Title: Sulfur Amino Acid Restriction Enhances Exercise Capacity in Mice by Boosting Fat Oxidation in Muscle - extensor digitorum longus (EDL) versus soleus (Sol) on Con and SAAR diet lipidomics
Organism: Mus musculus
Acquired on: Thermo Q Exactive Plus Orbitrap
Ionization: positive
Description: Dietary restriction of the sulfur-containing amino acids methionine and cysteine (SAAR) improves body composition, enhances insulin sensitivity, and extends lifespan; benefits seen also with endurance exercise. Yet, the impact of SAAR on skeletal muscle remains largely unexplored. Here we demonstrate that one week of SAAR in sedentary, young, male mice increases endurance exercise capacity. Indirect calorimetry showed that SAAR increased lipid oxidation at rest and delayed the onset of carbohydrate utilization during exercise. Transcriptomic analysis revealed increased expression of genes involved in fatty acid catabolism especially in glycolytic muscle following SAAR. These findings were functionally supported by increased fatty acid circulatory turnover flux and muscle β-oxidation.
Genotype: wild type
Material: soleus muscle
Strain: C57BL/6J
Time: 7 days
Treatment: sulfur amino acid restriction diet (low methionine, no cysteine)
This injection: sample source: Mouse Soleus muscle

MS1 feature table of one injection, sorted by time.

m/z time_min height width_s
885.755 19.18 3.6e5 6
976.832 19.23 1.2e6 14
774.734 19.23 1.1e6 177
817.979 19.23 1.1e6 10
899.708 19.23 1.0e6 10
749.793 19.23 5.8e5 24
597.487 19.23 5.3e5 14
652.670 19.23 4.2e5 40
978.847 19.25 2.2e6 8
898.763 19.25 1.3e6 10
644.560 19.25 1.0e6 10
922.785 19.25 8.1e5 6
762.805 19.25 8.0e5 32
819.480 19.25 6.4e5 8
767.777 19.25 4.5e5 21
633.530 19.25 4.1e5 47
948.783 19.27 1.8e6 15
545.455 19.27 5.8e5 14
954.810 19.27 5.0e5 6
845.511 19.27 4.5e5 13
770.760 19.27 3.9e5 45
800.758 19.27 3.6e5 176
863.689 19.30 3.2e6 10
992.768 19.30 3.0e6 8
849.691 19.30 2.1e6 10
909.764 19.30 1.7e6 11
843.957 19.30 1.3e6 10
827.709 19.30 1.3e6 8
886.784 19.30 1.2e6 11
964.809 19.30 1.2e6 8
906.751 19.30 1.2e6 18
886.766 19.30 1.1e6 8
845.531 19.30 1.1e6 8
972.822 19.30 5.9e5 15
945.742 19.30 5.9e5 6
988.832 19.30 4.4e5 14
912.763 19.30 3.5e5 7
936.781 19.32 1.3e6 15
766.776 19.32 7.3e5 39
958.802 19.32 7.3e5 8
760.691 19.32 6.3e5 88
776.713 19.32 4.8e5 176
900.761 19.32 4.7e5 8
507.549 19.32 3.6e5 29
574.490 19.34 1.7e6 15
932.769 19.34 9.9e5 15
683.524 19.34 8.1e5 17
824.767 19.34 7.9e5 8
968.823 19.34 5.3e5 11
612.591 19.34 4.4e5 10
571.471 19.37 5.0e5 11
935.778 19.39 1.6e6 10
869.932 19.39 1.1e6 7
942.810 19.39 1.0e6 18
907.756 19.39 7.7e5 15
776.822 19.39 7.1e5 14
523.471 19.41 1.8e6 14
875.708 19.41 1.7e6 10
836.769 19.41 7.0e5 7
495.440 19.41 6.8e5 11
866.781 19.41 6.7e5 8
984.819 19.41 4.8e5 6
794.004 19.41 4.5e5 6
799.677 19.41 4.0e5 6
795.434 19.41 3.9e5 6
521.455 19.44 2.6e6 11
853.727 19.44 1.4e6 11
924.781 19.44 1.1e6 11
871.567 19.44 8.6e5 10
684.528 19.44 5.5e5 11
718.644 19.44 3.6e5 21
804.715 19.46 4.5e5 10
848.664 19.46 4.4e5 24
599.502 19.48 2.5e6 17
862.785 19.48 1.2e6 10
892.796 19.48 1.1e6 11
821.492 19.48 1.0e6 8
901.721 19.48 9.6e5 8
825.691 19.48 8.7e5 10
597.486 19.48 6.5e5 10
898.633 19.48 5.0e5 7
803.710 19.48 4.6e5 10
931.812 19.48 4.1e5 6
978.847 19.51 2.2e6 10
779.592 19.51 8.9e5 47
879.743 19.51 7.2e5 11
895.916 19.51 7.1e5 6
934.803 19.51 7.0e5 8
961.793 19.51 6.6e5 8
948.821 19.51 4.4e5 7
877.767 19.51 3.7e5 7
819.987 19.53 1.0e6 7
524.576 19.53 4.0e5 8
994.784 19.55 1.9e6 8
908.769 19.55 1.5e6 17
782.721 19.55 1.2e6 13
918.810 19.58 1.3e6 10
974.837 19.58 5.6e5 7
538.591 19.58 5.4e5 8
957.828 19.58 3.5e5 6
887.780 19.60 2.7e6 10
911.780 19.60 2.3e6 13
845.970 19.60 1.7e6 11
851.707 19.60 1.6e6 10
829.728 19.60 1.4e6 10
990.845 19.60 8.7e5 7
960.818 19.60 7.0e5 10
847.545 19.62 1.4e6 10
893.581 19.62 6.6e5 8
577.509 19.62 5.2e5 14
735.641 19.62 5.1e5 7
934.785 19.65 1.1e6 20
847.531 19.65 8.5e5 11
944.827 19.67 1.1e6 14
996.799 19.67 8.5e5 11
982.842 19.67 6.0e5 6
666.599 19.67 4.1e5 6
855.742 19.69 1.6e6 8
914.796 19.69 1.1e6 8
928.795 19.69 6.0e5 7
937.795 19.72 2.0e6 10
871.946 19.72 1.7e6 11
873.589 19.72 1.6e6 11
877.721 19.72 1.6e6 11
672.591 19.72 6.4e5 10
986.836 19.72 4.6e5 10
970.839 19.74 9.0e5 17
263.236 19.74 4.8e5 20
780.595 19.74 3.4e5 17
880.832 19.76 3.2e6 8
599.502 19.76 3.1e6 13
778.589 19.76 1.5e6 60
602.521 19.76 1.5e6 17
852.801 19.76 9.4e5 6
501.408 19.76 4.0e5 7
980.862 19.79 3.5e6 11
903.738 19.79 1.6e6 10
881.757 19.79 1.2e6 10
897.921 19.79 1.0e6 14
963.811 19.79 9.2e5 11
319.262 19.79 4.0e5 6
523.471 19.81 1.5e6 14
864.782 19.81 7.3e5 7
940.812 19.81 5.4e5 7
806.731 19.81 3.7e5 4
897.934 19.83 9.0e5 11
864.801 19.83 8.1e5 11
827.707 19.83 7.0e5 8
894.812 19.83 6.0e5 6
936.821 19.83 5.4e5 6
972.798 19.86 1.7e6 22
910.783 19.86 1.3e6 17
821.996 19.86 7.2e5 7
805.726 19.88 4.3e5 11
853.722 19.90 1.5e6 8
849.563 19.90 1.5e6 8
914.798 19.90 1.5e6 11
920.826 19.90 1.1e6 10
992.862 19.90 6.6e5 10
551.503 19.93 2.7e6 14
847.984 19.93 1.3e6 13
962.837 19.93 9.0e5 7
831.743 19.93 7.1e5 10
928.812 19.93 6.1e5 8
912.799 19.97 3.3e6 14
810.753 19.97 2.1e6 11
849.551 19.97 9.2e5 13
875.613 20.00 1.7e6 11
916.832 20.00 1.5e6 8
263.236 20.00 4.1e5 18
939.811 20.02 2.2e6 13
879.738 20.02 1.7e6 13
946.841 20.02 1.3e6 17
857.759 20.02 1.1e6 11
948.874 20.02 6.7e5 8
313.273 20.02 4.6e5 14
873.963 20.04 1.6e6 13
974.870 20.04 3.9e5 8
875.604 20.06 1.2e6 7
988.853 20.06 4.4e5 20
763.670 20.09 4.9e5 10
941.826 20.11 1.6e6 11
972.856 20.11 9.5e5 20
979.844 20.11 6.5e5 13
956.824 20.11 5.0e5 6
974.890 20.11 4.0e5 7
549.596 20.11 3.6e5 15
965.827 20.13 1.7e6 11
974.815 20.13 1.5e6 24
899.937 20.13 1.5e6 11
936.800 20.13 7.8e5 25
835.605 20.13 5.6e5 13
905.756 20.16 1.3e6 13
883.773 20.16 1.3e6 11
943.848 20.16 8.4e5 13
902.664 20.16 8.1e5 8
820.740 20.16 7.1e5 14
566.622 20.16 6.7e5 8
938.817 20.18 1.0e6 10
996.895 20.18 9.7e5 8
